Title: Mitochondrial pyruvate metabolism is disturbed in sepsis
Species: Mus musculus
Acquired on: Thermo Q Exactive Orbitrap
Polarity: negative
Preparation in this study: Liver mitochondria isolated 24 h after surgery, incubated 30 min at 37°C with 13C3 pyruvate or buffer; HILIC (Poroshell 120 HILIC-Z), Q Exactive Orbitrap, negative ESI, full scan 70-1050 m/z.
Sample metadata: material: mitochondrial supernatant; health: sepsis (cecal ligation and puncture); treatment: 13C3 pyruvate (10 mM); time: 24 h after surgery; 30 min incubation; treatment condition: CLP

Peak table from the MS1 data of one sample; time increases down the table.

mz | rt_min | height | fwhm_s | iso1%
382.350 | 32.08 | 3.3e5 | 14 | -
427.353 | 32.08 | 5.6e5 | 32 | -
281.247 | 32.09 | 7.6e6 | 15 | 20
337.320 | 32.09 | 4.7e6 | 14 | 24
113.024 | 32.10 | 1.3e6 | 6 | -
147.030 | 32.10 | 3.8e5 | 8 | -
539.370 | 32.13 | 7.6e5 | 19 | -
523.375 | 32.14 | 1.9e6 | 21 | -
321.253 | 32.15 | 3.6e5 | 20 | -
147.030 | 32.16 | 3.3e5 | 6 | -
113.024 | 32.17 | 1.3e6 | 2 | -
401.337 | 32.18 | 1.0e6 | 46 | -
397.342 | 32.20 | 7.1e5 | 18 | -
524.378 | 32.20 | 5.8e5 | 17 | -
499.330 | 32.20 | 5.3e5 | 22 | -
886.549 | 32.21 | 8.4e6 | 45 | -
531.474 | 32.21 | 5.5e5 | 20 | 31
113.024 | 32.26 | 1.2e6 | 2 | -
265.227 | 32.26 | 3.2e5 | 25 | -
453.369 | 32.27 | 1.2e6 | 49 | 33
113.024 | 32.29 | 1.4e6 | 3 | -
98.397 | 32.30 | 4.5e5 | 38 | -
861.546 | 32.30 | 4.1e5 | 42 | -
568.506 | 32.31 | 8.0e5 | 12 | 40
75.009 | 32.32 | 1.3e6 | 25 | -
147.030 | 32.33 | 3.2e5 | 10 | -
797.532 | 32.34 | 1.1e6 | 31 | -
417.332 | 32.34 | 8.6e5 | 16 | 21
881.515 | 32.34 | 4.8e5 | 26 | -
887.552 | 32.37 | 2.6e6 | 45 | 23
212.070 | 32.37 | 5.3e5 | 28 | -
690.283 | 32.39 | 3.8e5 | 47 | -
469.437 | 32.41 | 8.2e5 | 14 | 30
536.443 | 32.42 | 5.7e5 | 16 | 35
798.535 | 32.42 | 5.6e5 | 29 | 33
857.515 | 32.44 | 6.8e6 | 28 | 51
443.384 | 32.44 | 9.8e5 | 43 | -
433.356 | 32.44 | 4.3e5 | 18 | -
269.247 | 32.45 | 1.2e6 | 26 | 20
299.269 | 32.45 | 8.2e5 | 18 | -
100.926 | 32.46 | 3.7e5 | 105 | -
457.400 | 32.48 | 9.9e6 | 18 | 28
113.024 | 32.48 | 1.2e6 | 5 | -
473.395 | 32.48 | 3.8e5 | 36 | -
98.061 | 32.49 | 5.2e5 | 22 | -
325.321 | 32.50 | 6.4e5 | 17 | 23
455.421 | 32.54 | 1.5e6 | 17 | 28
469.400 | 32.54 | 1.4e6 | 15 | 30
463.327 | 32.54 | 1.1e6 | 236 | -
329.198 | 32.54 | 7.3e5 | 16 | 22
534.464 | 32.55 | 9.5e5 | 15 | 34
833.516 | 32.56 | 4.9e6 | 28 | 50
353.315 | 32.56 | 4.3e6 | 15 | 24
487.375 | 32.60 | 1.2e6 | 21 | 27
609.321 | 32.62 | 8.2e5 | 18 | 37
540.365 | 32.62 | 5.4e5 | 22 | -
323.305 | 32.63 | 7.4e5 | 22 | -
113.024 | 32.64 | 1.3e6 | 9 | -
383.326 | 32.65 | 5.1e5 | 21 | -
454.353 | 32.67 | 3.9e5 | 29 | 34
835.528 | 32.68 | 9.1e5 | 49 | -
341.315 | 32.68 | 8.2e5 | 15 | 22
432.384 | 32.69 | 7.4e5 | 20 | 34
394.331 | 32.69 | 6.0e5 | 16 | 33
134.895 | 32.74 | 2.1e6 | 109 | -
808.501 | 32.74 | 4.6e5 | 29 | -
136.892 | 32.75 | 6.7e5 | 106 | -
515.343 | 32.75 | 4.0e5 | 22 | -
75.009 | 32.76 | 1.3e6 | 62 | -
113.024 | 32.77 | 1.3e6 | 12 | -
212.080 | 32.77 | 4.6e5 | 64 | -
415.353 | 32.77 | 4.4e5 | 26 | -
147.030 | 32.77 | 3.4e5 | 8 | -
553.385 | 32.79 | 1.9e6 | 23 | 33
513.346 | 32.79 | 1.2e6 | 24 | 31
335.269 | 32.79 | 1.1e6 | 25 | 23
431.340 | 32.79 | 1.0e6 | 16 | -
395.363 | 32.79 | 5.6e6 | 16 | 24
537.391 | 32.79 | 4.5e6 | 24 | 33
455.384 | 32.80 | 7.6e6 | 18 | 28
433.337 | 32.81 | 3.8e5 | 17 | -
214.070 | 32.82 | 3.5e6 | 393 | -
210.059 | 32.82 | 4.2e5 | 230 | -
438.358 | 32.83 | 2.9e6 | 20 | 29
378.336 | 32.84 | 8.4e5 | 18 | -
806.495 | 32.85 | 3.2e6 | 31 | 51
469.364 | 32.85 | 7.1e5 | 24 | -
391.286 | 32.86 | 8.9e6 | 69 | -
457.363 | 32.89 | 7.8e5 | 28 | -
279.243 | 32.92 | 1.2e6 | 32 | -
113.024 | 32.94 | 1.2e6 | 7 | -
465.405 | 32.95 | 4.3e5 | 17 | -
527.406 | 32.97 | 3.9e5 | 21 | -
424.389 | 32.98 | 9.2e5 | 22 | -
782.496 | 33.00 | 1.8e6 | 34 | -
568.506 | 33.00 | 4.8e5 | 15 | -
839.561 | 33.00 | 4.1e5 | 186 | -
884.534 | 33.01 | 1.9e6 | 28 | -
469.437 | 33.02 | 1.4e6 | 16 | 34
363.324 | 33.02 | 3.3e5 | 28 | -
484.411 | 33.04 | 3.5e5 | 29 | -
842.579 | 33.05 | 1.2e6 | 271 | -
783.499 | 33.05 | 8.6e5 | 32 | -
883.530 | 33.06 | 3.5e6 | 29 | -
773.532 | 33.06 | 3.2e6 | 31 | 50
745.501 | 33.09 | 1.8e6 | 26 | -
113.024 | 33.09 | 1.1e6 | 3 | -
471.379 | 33.09 | 4.5e5 | 18 | -
147.030 | 33.09 | 3.2e5 | 6 | -
411.358 | 33.10 | 4.0e5 | 18 | -
147.030 | 33.13 | 3.7e5 | 5 | -
810.526 | 33.15 | 4.6e6 | 46 | -
492.405 | 33.15 | 8.5e5 | 17 | 34
812.532 | 33.15 | 6.3e5 | 42 | -
860.534 | 33.17 | 9.8e5 | 31 | -
823.546 | 33.17 | 8.5e5 | 28 | -
864.572 | 33.18 | 5.8e6 | 284 | -
466.437 | 33.18 | 4.4e5 | 18 | -
523.411 | 33.18 | 4.0e5 | 48 | -
811.530 | 33.19 | 2.2e6 | 45 | -
838.557 | 33.19 | 8.5e5 | 214 | -
859.531 | 33.21 | 2.0e6 | 33 | -
746.504 | 33.21 | 7.7e5 | 26 | -
803.562 | 33.22 | 5.1e5 | 133 | -
506.378 | 33.23 | 1.4e6 | 233 | -
285.270 | 33.24 | 9.4e5 | 18 | -
463.389 | 33.24 | 4.4e5 | 33 | 27
527.462 | 33.24 | 4.1e5 | 39 | -
214.081 | 33.25 | 4.3e5 | 293 | -
329.268 | 33.25 | 3.2e5 | 16 | -
486.390 | 33.26 | 4.7e5 | 18 | -
113.024 | 33.27 | 1.2e6 | 2 | -
147.030 | 33.27 | 3.8e5 | 7 | -
824.550 | 33.27 | 5.2e5 | 26 | -
430.372 | 33.28 | 5.3e5 | 29 | -
309.289 | 33.29 | 5.3e5 | 29 | 25
212.081 | 33.29 | 3.4e5 | 2 | -
284.266 | 33.30 | 1.0e7 | 10 | -
113.024 | 33.30 | 1.2e6 | 4 | -
445.353 | 33.30 | 1.1e6 | 158 | 27
826.557 | 33.30 | 5.1e5 | 123 | -
526.459 | 33.31 | 1.1e6 | 42 | -
283.256 | 33.31 | 4.0e5 | 16 | -
283.257 | 33.31 | 3.4e5 | 10 | -
740.523 | 33.32 | 1.4e6 | 113 | -
832.510 | 33.34 | 4.1e5 | 36 | -
841.576 | 33.35 | 4.3e6 | 276 | -
147.030 | 33.35 | 3.3e5 | 5 | -
507.371 | 33.36 | 3.8e5 | 190 | -
788.521 | 33.37 | 1.3e6 | 101 | -
742.530 | 33.37 | 3.6e5 | 16 | -
850.557 | 33.37 | 3.2e5 | 233 | -
429.369 | 33.38 | 2.0e6 | 29 | -
369.347 | 33.39 | 5.2e5 | 26 | 29
212.070 | 33.42 | 5.0e5 | 13 | -
505.374 | 33.43 | 5.2e6 | 238 | -
808.511 | 33.44 | 4.7e5 | 31 | -
802.558 | 33.45 | 1.0e6 | 170 | -
714.507 | 33.45 | 1.0e6 | 277 | -
819.581 | 33.45 | 7.0e5 | 143 | -
147.030 | 33.45 | 3.8e5 | 6 | -
568.506 | 33.46 | 6.0e5 | 20 | 37
113.024 | 33.47 | 1.3e6 | 9 | -
840.573 | 33.50 | 8.6e6 | 276 | -
90.734 | 33.50 | 9.7e5 | 126 | -
891.591 | 33.50 | 5.7e5 | 110 | -
888.571 | 33.51 | 5.2e5 | 92 | -
509.432 | 33.53 | 7.2e5 | 28 | -
345.281 | 33.54 | 2.0e6 | 257 | -
112.002 | 33.55 | 6.2e5 | 365 | -
147.030 | 33.55 | 3.5e5 | 9 | -
865.576 | 33.57 | 3.1e6 | 278 | -
887.562 | 33.57 | 6.4e5 | 37 | -
890.588 | 33.58 | 9.8e5 | 157 | -
408.394 | 33.60 | 3.7e5 | 29 | -
718.313 | 33.63 | 1.2e6 | 42 | 31
866.584 | 33.63 | 8.2e5 | 17 | -
832.568 | 33.63 | 3.2e5 | 105 | -
90.733 | 33.64 | 6.2e5 | 105 | -
312.289 | 33.65 | 4.5e5 | 37 | -
75.009 | 33.66 | 1.2e6 | 3 | -
570.522 | 33.66 | 6.0e5 | 55 | -
491.359 | 33.66 | 4.1e5 | 105 | -
871.531 | 33.66 | 3.9e5 | 28 | -
90.845 | 33.67 | 3.8e5 | 105 | -
697.438 | 33.68 | 5.5e5 | 174 | -
715.510 | 33.68 | 4.4e5 | 249 | -
147.030 | 33.68 | 3.6e5 | 2 | -
528.438 | 33.68 | 3.6e5 | 35 | -
214.079 | 33.68 | 3.4e5 | 290 | -
367.356 | 33.68 | 3.4e5 | 42 | -
392.363 | 33.69 | 5.2e5 | 18 | -
213.074 | 33.70 | 5.7e5 | 267 | -
452.385 | 33.71 | 8.0e5 | 36 | -
492.405 | 33.73 | 7.0e5 | 20 | -
789.525 | 33.74 | 7.4e5 | 99 | -
213.078 | 33.75 | 8.5e6 | 82 | -
147.030 | 33.75 | 3.4e5 | 6 | -
762.506 | 33.76 | 2.8e6 | 80 | -
564.475 | 33.76 | 8.0e5 | 49 | -
